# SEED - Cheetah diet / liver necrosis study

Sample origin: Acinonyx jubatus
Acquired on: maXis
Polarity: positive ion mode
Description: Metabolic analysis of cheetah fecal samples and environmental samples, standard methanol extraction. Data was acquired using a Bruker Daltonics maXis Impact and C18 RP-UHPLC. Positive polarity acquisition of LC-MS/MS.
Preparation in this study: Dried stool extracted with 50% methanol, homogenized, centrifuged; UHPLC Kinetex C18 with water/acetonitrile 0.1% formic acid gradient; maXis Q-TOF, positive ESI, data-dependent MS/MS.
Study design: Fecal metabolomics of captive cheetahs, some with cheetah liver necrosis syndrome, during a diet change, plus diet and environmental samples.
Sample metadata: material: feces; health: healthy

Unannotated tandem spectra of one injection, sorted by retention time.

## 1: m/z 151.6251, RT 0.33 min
79.0549 <30>
81.0091 <135>
82.0400 <95>
83.0236 <33>
87.0261 <30>
93.0096 <33>
107.0332 <39>
107.0517 <34>
108.0161 <55>
110.0351 <999>
125.0466 <81>
128.0481 <35>
135.0306 <123>
136.0143 <650>

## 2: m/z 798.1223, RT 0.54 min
130.0640 <23>
132.0445 <30>
159.0915 <22>
160.0755 <999>
161.0783 <114>
177.1021 <962>
178.1045 <127>
622.0267 <34>

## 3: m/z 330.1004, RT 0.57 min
103.0525 <21>
107.0486 <24>
120.0808 <999>
121.0841 <89>
131.0490 <26>
149.0597 <121>
166.0862 <419>
167.0904 <26>
208.0194 <24>
223.0426 <168>

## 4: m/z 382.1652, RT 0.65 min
84.9610 <50>
138.0231 <59>
140.0667 <37>
156.0332 <120>
174.0449 <75>
184.0277 <999>
185.0315 <75>
186.0315 <24>
192.0543 <28>
202.0383 <964>
203.0414 <56>
220.0495 <305>
221.0508 <44>
237.0885 <23>
255.1030 <36>
283.0957 <176>
284.0961 <22>
301.1075 <58>

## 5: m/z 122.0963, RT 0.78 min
77.0392 <511>
78.0422 <34>
79.0545 <377>
80.0587 <33>
95.0493 <147>
103.0540 <709>
104.0579 <88>
105.0447 <176>
105.0698 <999>
106.0735 <102>

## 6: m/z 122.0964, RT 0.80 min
77.0394 <441>
79.0546 <339>
80.0582 <23>
95.0494 <199>
96.0540 <22>
103.0542 <666>
104.0581 <92>
105.0450 <186>
105.0697 <999>
106.0720 <107>

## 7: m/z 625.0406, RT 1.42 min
393.9688 <24>
475.9942 <22>
477.9904 <38>
540.0074 <111>
558.0167 <32>
622.0290 <999>
623.0317 <176>

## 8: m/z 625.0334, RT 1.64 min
393.9704 <28>
455.9853 <22>
475.9934 <26>
477.9894 <45>
540.0060 <117>
558.0161 <34>
622.0286 <999>
623.0319 <173>

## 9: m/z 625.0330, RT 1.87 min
393.9708 <25>
475.9934 <20>
477.9886 <38>
540.0060 <107>
558.0180 <33>
622.0282 <999>
623.0312 <164>

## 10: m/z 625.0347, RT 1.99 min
393.9702 <24>
475.9946 <23>
477.9903 <42>
540.0060 <114>
558.0175 <27>
622.0289 <999>
623.0320 <182>

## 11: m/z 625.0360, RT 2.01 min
393.9707 <22>
475.9950 <23>
477.9910 <40>
540.0073 <117>
558.0171 <35>
622.0288 <999>
623.0321 <168>

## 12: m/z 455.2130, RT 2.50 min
70.0658 <34>
116.0710 <147>
136.0762 <46>
166.0880 <31>
195.0754 <657>
196.0799 <72>
201.1209 <33>
223.0707 <999>
224.0730 <124>
225.0764 <42>
276.1378 <30>
294.1488 <92>
322.1368 <117>

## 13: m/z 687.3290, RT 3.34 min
104.0531 <254>
127.0854 <44>
136.0761 <68>
146.0640 <41>
155.0822 <45>
159.0589 <202>
162.0590 <109>
189.0697 <149>
190.0737 <41>
201.0694 <46>
206.1190 <294>
207.1189 <55>
211.1421 <98>
222.0932 <60>
231.1693 <85>
233.1281 <61>
234.1132 <179>
235.1171 <47>
248.0745 <40>
261.1249 <123>
267.1166 <297>
268.1196 <80>
283.1054 <47>
288.1348 <113>
293.0943 <999>
294.0941 <205>
335.1070 <57>
377.1589 <47>
392.1650 <284>
393.1639 <42>
456.7300 <77>
486.2431 <44>
486.7464 <41>
523.2568 <81>
524.2581 <75>
541.2601 <42>

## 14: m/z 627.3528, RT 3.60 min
86.0988 <67>
110.0717 <95>
120.0789 <53>
137.0733 <44>
161.0949 <54>
162.1040 <51>
166.0620 <120>
183.1517 <43>
201.1241 <46>
207.1226 <118>
209.1390 <105>
210.1458 <47>
211.1413 <59>
215.1390 <41>
235.1174 <321>
236.1208 <70>
237.1340 <69>
276.1439 <70>
325.1530 <97>
334.1888 <95>
366.1928 <62>
415.9714 <49>
423.2014 <106>
484.7861 <94>
485.2892 <94>
485.7984 <66>
524.3118 <42>
533.3120 <144>
533.8173 <123>
541.0150 <44>
542.0134 <90>
568.3487 <57>
585.3716 <171>
623.0307 <42>
624.0328 <999>
625.0331 <104>

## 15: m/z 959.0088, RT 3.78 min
101.0694 <67>
129.1022 <65>
216.0995 <106>
228.1328 <142>
234.1221 <50>
246.1448 <111>
295.1405 <181>
313.1516 <110>
375.2007 <67>
412.2156 <47>
413.2025 <59>
430.2311 <999>
431.2374 <137>
432.2413 <100>
543.3099 <70>
544.3013 <53>
623.3315 <46>
665.1802 <46>
672.3204 <47>
959.0049 <46>

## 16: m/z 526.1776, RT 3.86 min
196.9427 <30>
214.9539 <30>
369.1769 <59>
375.1913 <20>
387.1832 <119>
388.1937 <28>
405.1927 <111>
423.2045 <44>
443.1388 <25>
467.1430 <31>
485.1508 <449>
486.1548 <176>
487.1454 <51>
503.1624 <999>
504.1661 <234>
505.1610 <117>
506.1687 <24>
521.1711 <51>

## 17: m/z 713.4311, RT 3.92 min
86.0981 <139>
115.0860 <56>
175.1189 <92>
185.1656 <533>
186.1685 <50>
197.1317 <42>
198.1230 <46>
199.1794 <34>
213.1587 <999>
214.1624 <112>
226.1209 <98>
227.1737 <74>
234.1234 <44>
281.2243 <106>
312.2212 <35>
317.1992 <38>
326.2445 <613>
327.2462 <116>
340.1642 <69>
397.3148 <57>
416.2592 <115>
425.3099 <72>
487.2253 <65>
492.7651 <35>
493.7677 <33>
501.2798 <271>
501.7846 <163>
502.2786 <76>
515.3253 <36>
550.8109 <72>
551.3091 <46>
586.3028 <35>
622.0280 <47>
662.4055 <38>
663.4093 <41>
685.3687 <32>

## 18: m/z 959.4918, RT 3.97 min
86.0967 <36>
101.0725 <90>
185.0915 <48>
202.1206 <39>
216.0992 <81>
228.1351 <69>
229.1205 <85>
234.1229 <44>
246.1458 <199>
247.1508 <58>
262.1202 <52>
295.1395 <157>
296.1439 <55>
313.1501 <176>
316.1562 <27>
326.1356 <42>
333.1739 <84>
347.2104 <29>
375.2044 <108>
376.2055 <34>
384.2242 <30>
412.2232 <43>
413.2021 <107>
430.2288 <999>
431.2343 <268>
432.2249 <58>
446.2419 <48>
543.3116 <56>
700.3469 <33>
735.8553 <31>
758.4019 <85>
759.4070 <29>
871.4821 <38>
872.4780 <29>

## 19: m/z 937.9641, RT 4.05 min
136.0779 <31>
175.1189 <34>
201.1019 <29>
212.0663 <57>
229.0905 <182>
245.1284 <37>
325.1234 <35>
326.1129 <45>
343.1377 <139>
344.1512 <28>
349.1912 <30>
421.2112 <38>
452.2174 <32>
479.2293 <30>
519.2457 <38>
553.2083 <32>
560.2706 <27>
587.2537 <42>
592.3191 <42>
629.2778 <27>
691.3812 <61>
692.3973 <32>
724.3541 <30>
744.3665 <30>
766.8903 <33>
821.3513 <33>
824.4189 <37>
841.3334 <68>
841.4166 <999>
842.4194 <399>
843.4265 <153>
844.4174 <41>
917.4249 <48>
918.4136 <38>
934.4318 <51>
937.9681 <120>

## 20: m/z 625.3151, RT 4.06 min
331.9536 <23>
393.9703 <31>
455.9874 <33>
475.9939 <28>
477.9896 <41>
540.0054 <132>
541.0103 <27>
558.0167 <49>
622.0286 <999>
623.0317 <274>

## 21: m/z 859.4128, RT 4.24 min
126.0517 <57>
177.1135 <38>
226.1159 <79>
229.0919 <44>
230.1073 <41>
234.1085 <138>
326.1100 <38>
343.1355 <73>
355.1585 <41>
423.1774 <58>
442.2702 <54>
452.1754 <52>
452.2145 <121>
539.2534 <60>
588.2529 <59>
622.0240 <46>
668.2783 <38>
685.3123 <999>
686.3169 <345>
687.3192 <88>
691.3789 <47>
804.3394 <43>

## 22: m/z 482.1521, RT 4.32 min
107.0850 <51>
109.0749 <88>
136.9205 <100>
147.1175 <47>
154.9305 <109>
158.9023 <59>
161.0918 <47>
170.0945 <205>
180.1102 <72>
197.1392 <60>
224.1007 <54>
241.1306 <281>
242.1355 <62>
269.1937 <86>
272.8374 <52>
287.1998 <131>
290.8370 <47>
325.1491 <81>
326.1480 <51>
343.1622 <147>
359.1302 <247>
360.1342 <122>
361.1681 <203>
362.1713 <102>
379.1784 <95>
423.1146 <512>
424.1123 <181>
441.0562 <51>
441.1247 <999>
442.1287 <257>
443.1222 <64>
444.1180 <55>
459.1356 <734>
460.1390 <215>
463.2776 <47>
477.1489 <101>

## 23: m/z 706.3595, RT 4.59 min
398.1997 <26>
458.2079 <999>
459.2122 <379>
460.2150 <40>
509.2549 <20>
581.2775 <23>
582.2839 <93>
583.3005 <23>
644.0077 <68>
706.3593 <535>

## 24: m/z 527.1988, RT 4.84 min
81.0712 <53>
147.1146 <58>
177.0910 <53>
227.1787 <42>
355.2662 <43>
391.1867 <51>
393.1544 <41>
393.2096 <665>
394.2125 <213>
411.2215 <999>
412.2225 <376>
413.2316 <83>
429.2314 <490>
430.2429 <96>
431.2356 <65>
447.2387 <270>
448.2394 <79>
465.2548 <105>
466.2554 <86>
467.2480 <44>
491.1792 <157>
509.1903 <253>
510.1952 <70>
511.1917 <56>
527.1998 <673>

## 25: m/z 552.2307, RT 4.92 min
99.9830 <53>
105.0712 <66>
229.1897 <58>
254.9897 <62>
302.1588 <59>
309.2543 <53>
357.2795 <59>
393.2137 <241>
395.2281 <999>
396.2229 <312>
411.2160 <476>
412.2261 <106>
413.2352 <882>
414.2378 <253>
417.1291 <66>
429.2295 <173>
431.2442 <406>
432.2540 <79>
492.2024 <72>
493.1913 <997>
494.1960 <274>
495.1862 <70>
509.1822 <78>
510.2045 <92>
511.2041 <534>
512.2039 <215>
513.2065 <63>
527.1855 <74>
528.2243 <100>
529.2213 <96>
549.3428 <102>

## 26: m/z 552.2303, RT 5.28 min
107.0853 <32>
135.1181 <43>
136.9208 <37>
147.1170 <26>
161.1328 <45>
163.1490 <62>
175.1501 <88>
201.1628 <54>
233.0885 <25>
236.9729 <25>
272.9948 <27>
331.0563 <35>
331.1628 <27>
349.0656 <36>
357.2756 <27>
361.0628 <30>
395.2265 <856>
396.2286 <186>
397.2337 <23>
413.2367 <954>
414.2404 <225>
415.2441 <59>
431.2487 <300>
432.2526 <112>
449.2569 <52>
475.1897 <27>
493.1933 <999>
494.1962 <258>
495.1928 <97>
511.2030 <849>
512.2075 <277>
513.2033 <93>
514.2076 <26>
529.2143 <417>
530.2170 <100>
531.2150 <25>

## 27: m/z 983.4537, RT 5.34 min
142.9377 <41>
357.2764 <142>
358.2783 <27>
392.3146 <33>
397.2714 <999>
398.2732 <259>
399.2785 <44>
493.1918 <20>
495.2390 <44>
496.2440 <21>
511.2051 <172>
512.2109 <46>
517.2233 <133>
529.1556 <27>
529.2137 <411>
530.2186 <106>
531.2139 <45>
535.2302 <45>
547.2250 <121>
787.5245 <61>
788.5259 <58>
789.5224 <27>
789.5601 <25>
869.5010 <27>
885.4843 <915>
886.4913 <617>
887.4942 <178>
888.4984 <53>
889.5036 <26>
909.5101 <24>

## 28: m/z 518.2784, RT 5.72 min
140.0699 <31>
309.2583 <31>
355.2629 <65>
392.2462 <93>
392.7438 <32>
393.2479 <28>
411.2213 <152>
412.2231 <65>
413.2396 <104>
429.2302 <790>
429.7383 <34>
430.2332 <242>
431.2452 <240>
432.2471 <75>
447.2415 <999>
448.2441 <210>
449.2552 <158>
463.2862 <31>
465.2519 <925>
466.2564 <296>
467.2692 <120>
469.2414 <45>
484.2585 <28>
494.2628 <29>

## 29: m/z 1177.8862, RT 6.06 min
339.2682 <59>
357.2787 <999>
358.2819 <256>
359.2856 <35>
375.2889 <175>
376.2926 <47>
767.5813 <27>
785.5922 <132>
786.5959 <71>

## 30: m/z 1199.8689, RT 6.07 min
357.2794 <21>
413.2659 <431>
414.2699 <120>
415.2817 <999>
416.2853 <261>
417.2883 <43>
433.2922 <121>
434.2959 <31>
807.5742 <162>
808.5775 <96>
809.5799 <23>
